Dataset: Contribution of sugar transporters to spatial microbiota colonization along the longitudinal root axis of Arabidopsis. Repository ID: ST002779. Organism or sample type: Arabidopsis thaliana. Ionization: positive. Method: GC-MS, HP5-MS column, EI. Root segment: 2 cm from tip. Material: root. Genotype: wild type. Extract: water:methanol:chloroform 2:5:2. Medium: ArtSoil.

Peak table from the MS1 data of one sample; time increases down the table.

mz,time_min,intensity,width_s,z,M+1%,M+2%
107.091,15.51,4.2e3,2,-,-,-
91.059,15.51,4.1e3,2,-,-,-
134.065,15.51,3.9e3,1,-,-,-
82.079,15.51,3.6e3,2,-,-,-
270.279,15.51,3.5e3,2,-,-,-
115.025,15.51,3.1e3,2,-,-,-
327.289,15.51,3.0e3,1,-,-,-
216.161,15.51,3.0e3,2,-,-,-
149.137,15.51,2.9e3,1,-,-,-
68.063,15.51,2.9e3,2,-,-,-
127.101,15.51,2.9e3,1,-,-,-
60.005,15.51,2.8e3,2,-,-,-
125.103,15.51,2.7e3,1,-,-,-
135.063,15.51,2.5e3,3,-,-,-
126.110,15.51,2.3e3,2,-,-,-
80.055,15.51,2.3e3,1,-,-,-
101.048,15.51,2.1e3,2,-,-,-
182.176,15.51,2.0e3,2,-,-,-
88.039,15.51,2.0e3,1,-,-,-
216.099,15.51,1.9e3,2,-,-,-
297.240,15.51,1.9e3,2,1,27,-
167.151,15.51,1.9e3,2,-,-,-
140.126,15.51,1.9e3,2,-,-,-
74.128,15.51,1.8e3,1,-,-,-
113.088,15.51,1.8e3,1,-,-,-
270.209,15.51,3.9e3,2,-,-,-
135.059,15.51,2.8e3,2,-,-,-
85.103,15.51,2.5e3,2,-,-,-
217.118,15.52,1.4e4,2,1,26,12
204.111,15.52,5.5e3,2,-,-,-
191.102,15.52,3.4e3,2,1,22,-
205.114,15.52,2.0e3,2,-,-,-
169.077,15.52,5.9e3,2,-,-,-
271.132,15.52,4.0e3,2,1,30,-
145.111,15.56,1.8e3,2,-,-,-
238.209,15.57,2.3e3,2,1,23,-
282.203,15.57,3.9e3,2,1,33,-
292.149,15.58,5.5e3,2,1,31,-
319.173,15.58,3.7e3,2,1,34,-
205.117,15.58,2.3e3,3,-,-,-
133.047,15.58,2.3e3,4,-,-,-
333.155,15.58,6.5e3,2,1,33,19
305.156,15.58,4.4e3,2,-,-,-
306.160,15.58,1.8e3,2,-,-,-
234.047,15.61,3.5e3,2,1,18,-
133.042,15.65,1.9e3,2,-,-,-
130.077,15.66,1.8e3,3,-,-,-
133.046,15.67,2.0e3,4,-,-,-
117.040,15.68,1.9e3,3,-,-,-
218.121,15.72,1.9e3,4,-,-,-
221.078,15.75,4.6e3,1,1,19,-
150.063,15.76,1.9e3,3,-,-,-
129.044,15.78,2.3e3,3,-,-,-
333.155,15.80,3.6e3,2,-,-,-
117.045,15.80,4.0e3,3,-,-,-
122.103,15.81,6.7e3,2,-,-,-
136.119,15.81,6.0e3,2,-,-,-
80.052,15.81,3.9e3,6,-,-,-
129.052,15.81,3.4e3,2,-,-,-
97.101,15.81,2.3e3,2,-,-,-
164.150,15.81,1.8e3,1,-,-,-
69.073,15.82,5.9e3,3,-,-,-
67.057,15.82,3.6e3,5,-,-,-
83.088,15.82,3.1e3,3,-,-,-
150.135,15.82,3.0e3,2,-,-,-
81.073,15.82,2.6e3,6,-,-,-
70.080,15.82,2.5e3,2,-,-,-
82.075,15.82,2.4e3,3,-,-,-
132.043,15.82,2.4e3,4,-,-,-
220.218,15.82,2.3e3,2,1,25,-
96.088,15.82,2.1e3,2,-,-,-
123.110,15.82,1.9e3,2,-,-,-
133.048,15.82,2.9e3,6,-,-,-
100.028,15.82,7.4e3,3,-,-,-
374.182,15.82,5.5e3,2,1,39,24
173.068,15.82,3.5e3,3,-,-,-
101.054,15.82,3.1e3,2,-,-,-
74.050,15.83,9.0e3,13,-,-,-
359.157,15.83,6.9e3,2,1,34,25
71.993,15.83,1.8e3,3,-,-,-
126.026,15.84,2.4e3,3,-,-,-
319.172,15.85,2.2e3,4,-,-,-
207.047,15.85,2.7e3,2,-,-,-
130.071,15.87,6.3e3,2,-,-,-
158.068,15.87,3.6e3,2,-,-,-
232.125,15.87,2.6e3,2,-,-,-
170.056,15.87,2.5e3,2,-,-,-
185.078,15.87,2.1e3,2,-,-,-
129.064,15.87,1.4e4,2,-,-,-
227.076,15.87,1.0e4,2,-,-,-
257.121,15.87,4.3e3,2,-,-,-
186.082,15.87,4.1e3,2,-,-,-
128.057,15.87,3.1e3,2,-,-,-
171.065,15.87,3.0e3,1,-,-,-
102.051,15.87,2.7e3,2,-,-,-
213.095,15.87,2.3e3,2,-,-,-
84.033,15.87,2.2e3,2,-,-,-
101.044,15.87,1.8e3,2,-,-,-
202.080,15.87,4.2e3,2,-,-,-
89.045,15.87,2.9e3,3,-,-,-
